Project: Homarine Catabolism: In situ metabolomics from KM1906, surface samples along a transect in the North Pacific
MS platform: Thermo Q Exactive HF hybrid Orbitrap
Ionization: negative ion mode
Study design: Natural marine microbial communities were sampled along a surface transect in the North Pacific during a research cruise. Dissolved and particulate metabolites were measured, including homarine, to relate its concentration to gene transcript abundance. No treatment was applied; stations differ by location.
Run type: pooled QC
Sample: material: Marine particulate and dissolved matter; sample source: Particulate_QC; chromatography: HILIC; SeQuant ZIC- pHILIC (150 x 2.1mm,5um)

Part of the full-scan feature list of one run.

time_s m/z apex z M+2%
135 235.109 5.1e5 - -
137 101.060 3.1e6 - -
137 201.124 1.8e6 1 -
137 231.135 6.1e5 - -
137 159.102 4.4e5 - -
137 209.045 2.2e6 - -
137 106.040 2.1e6 - -
137 121.028 8.9e5 - -
137 357.062 8.1e5 1 -
137 178.026 4.7e5 - -
138 186.113 4.5e5 - -
139 61.987 3.0e6 - -
140 166.054 1.5e6 - -
141 116.927 7.8e5 - -
145 172.957 1.7e6 - -
146 96.976 5.3e5 - -
150 61.987 3.3e6 - -
150 154.946 7.5e5 - -
152 96.959 1.0e6 - -
154 124.990 1.5e6 - -
156 214.081 4.5e5 - -
160 106.040 2.4e6 1 -
160 109.040 5.0e5 - -
160 107.035 4.7e5 - -
161 61.987 3.4e6 - -
162 96.976 5.9e5 - -
164 96.976 6.6e5 - -
174 61.987 3.3e6 - -
177 125.035 1.0e6 - -
177 133.991 5.7e5 - -
178 129.060 6.0e6 1 -
178 95.979 8.9e5 - -
183 133.991 7.0e5 - -
183 196.910 5.6e5 - -
185 283.264 2.0e6 - -
186 96.976 6.5e5 - -
187 61.987 3.1e6 - -
187 116.927 6.2e5 - -
188 133.991 6.2e5 - -
193 284.268 4.7e5 - -
198 95.979 8.0e5 - -
200 96.976 5.5e5 - -
202 95.979 8.0e5 - -
203 106.040 3.3e6 - -
203 83.024 1.0e6 - -
203 107.035 6.6e5 - -
203 109.040 4.3e5 - -
210 116.927 5.8e5 - -
210 85.028 4.3e5 - -
211 248.973 1.3e7 1 -
211 95.979 8.2e5 - -
211 134.046 7.4e5 - -
211 96.976 5.6e5 - -
212 61.987 3.1e6 - -
212 137.940 8.8e5 1 -
215 134.046 8.1e5 - -
216 110.975 1.1e6 - -
217 116.927 6.3e5 - -
218 186.006 8.5e5 - -
218 95.979 8.1e5 - -
222 82.953 4.9e5 - -
222 61.987 3.0e6 - -
222 95.979 8.8e5 - -
222 83.024 5.0e5 - -
227 106.040 1.3e6 - -
228 96.976 6.0e5 - -
231 61.987 3.2e6 - -
231 137.940 9.4e5 - -
241 96.976 5.4e5 - -
246 106.040 1.0e6 - -
246 83.024 4.5e5 - -
250 95.979 8.8e5 - -
251 137.940 9.7e5 - -
253 134.046 6.1e5 - -
254 80.964 6.6e5 - -
259 95.979 8.1e5 - -
259 62.984 8.0e5 - -
260 96.976 5.0e5 - -
263 126.904 1.0e7 - -
267 96.976 5.0e5 - -
269 71.013 3.9e6 - -
271 61.987 1.7e7 - -
271 62.984 4.2e6 - -
274 95.979 8.4e5 - -
276 214.081 4.5e5 - -
279 95.979 7.9e5 - -
281 134.046 5.7e6 - -
281 95.979 8.3e5 - -
286 83.024 6.8e5 - -
289 96.976 5.8e5 - -
290 179.087 2.7e6 - -
294 96.959 4.6e5 - -
295 80.964 7.9e5 - -
296 106.040 1.6e6 - -
296 87.044 5.3e5 - -
299 91.021 4.2e5 - -
305 61.987 4.0e6 - -
305 164.071 7.1e5 - -
305 89.023 7.3e5 - -
310 106.040 1.8e6 - -
313 89.023 8.0e5 - -
313 80.964 7.5e5 - -
315 116.927 5.5e5 - -
316 83.024 8.4e5 - -
318 346.924 5.2e5 1 16
318 89.023 8.7e5 - -
322 89.023 7.8e5 - -
324 61.987 2.9e6 - -
324 268.946 7.8e5 - -
334 94.979 2.2e7 1 -
334 61.987 2.8e6 - -
334 255.233 2.3e6 - -
335 95.979 1.0e6 - -
338 139.058 7.8e5 1 -
338 136.039 6.5e5 1 -
340 79.956 4.3e5 - -
344 61.987 2.8e6 - -
344 172.007 9.1e5 1 -
345 339.050 6.6e5 1 -
345 214.080 5.4e5 - -
348 243.062 4.3e5 - -
351 111.019 9.4e5 - -
352 61.987 2.7e6 - -
352 106.040 1.5e6 1 -
352 83.024 6.1e5 - -
353 89.023 6.1e5 - -
354 152.001 4.3e5 - -
362 61.987 2.8e6 - -
363 89.023 7.4e5 - -
366 61.987 2.7e6 - -
368 87.044 4.6e5 - -
371 96.976 6.3e5 - -
374 87.044 4.5e5 - -
375 61.987 2.9e6 - -
377 95.979 8.8e5 - -
380 137.940 5.2e5 1 -
382 194.905 6.3e5 - -
382 87.044 4.7e5 - -
384 95.979 9.8e5 - -
391 96.976 6.2e5 - -
392 61.987 3.0e6 - -
392 124.990 5.5e5 - -
392 135.030 5.1e5 - -
393 172.957 2.4e6 - -
393 154.946 9.0e5 - -
394 96.959 7.3e5 - -
395 214.081 4.7e5 - -
396 116.927 6.6e5 - -
397 130.086 7.4e5 - -
400 126.986 4.6e5 - -
404 126.997 7.4e5 - -
405 106.040 2.1e6 1 -
405 130.086 1.2e6 - -
405 107.035 5.3e5 - -
407 126.986 1.1e6 - -
408 124.990 2.4e7 - -
408 106.980 5.0e5 - -
412 61.987 2.9e6 - -
416 128.034 5.0e6 1 -
419 95.979 9.5e5 - -
420 61.987 2.7e6 - -
420 126.986 1.0e6 - -
424 61.987 2.6e6 - -
427 106.040 1.4e6 1 -
427 139.016 6.9e5 - -
430 376.934 6.6e5 - -
431 126.986 1.1e6 - -
431 298.957 1.1e6 - -
431 155.001 4.6e5 - -
434 61.987 2.5e6 - -
434 95.979 1.1e6 - -
434 79.956 5.5e5 - -
438 126.986 1.2e6 - -
438 125.994 6.4e5 - -
439 126.997 8.4e5 - -
439 61.987 2.6e6 - -
441 80.916 5.5e5 - -
443 96.976 7.1e5 - -
445 73.028 4.4e5 - -
448 96.976 6.3e5 - -
448 116.071 8.3e5 1 -
449 178.071 8.4e5 - -
455 106.040 2.5e6 - -
455 107.035 5.6e5 - -
455 132.056 4.8e5 - -
456 214.081 4.2e5 - -
459 140.918 2.7e6 - -
460 266.090 9.3e5 1 -
465 128.034 1.1e6 - -
465 267.074 9.2e5 - -
466 106.040 1.8e6 - -
466 96.976 6.5e5 - -
468 76.969 2.8e6 - -
472 62.996 6.1e6 - -
472 96.976 6.7e5 - -
474 95.979 1.0e6 - -
475 61.987 1.2e6 - -
479 106.040 2.6e6 1 -
479 107.035 5.8e5 - -
479 83.024 4.9e5 - -
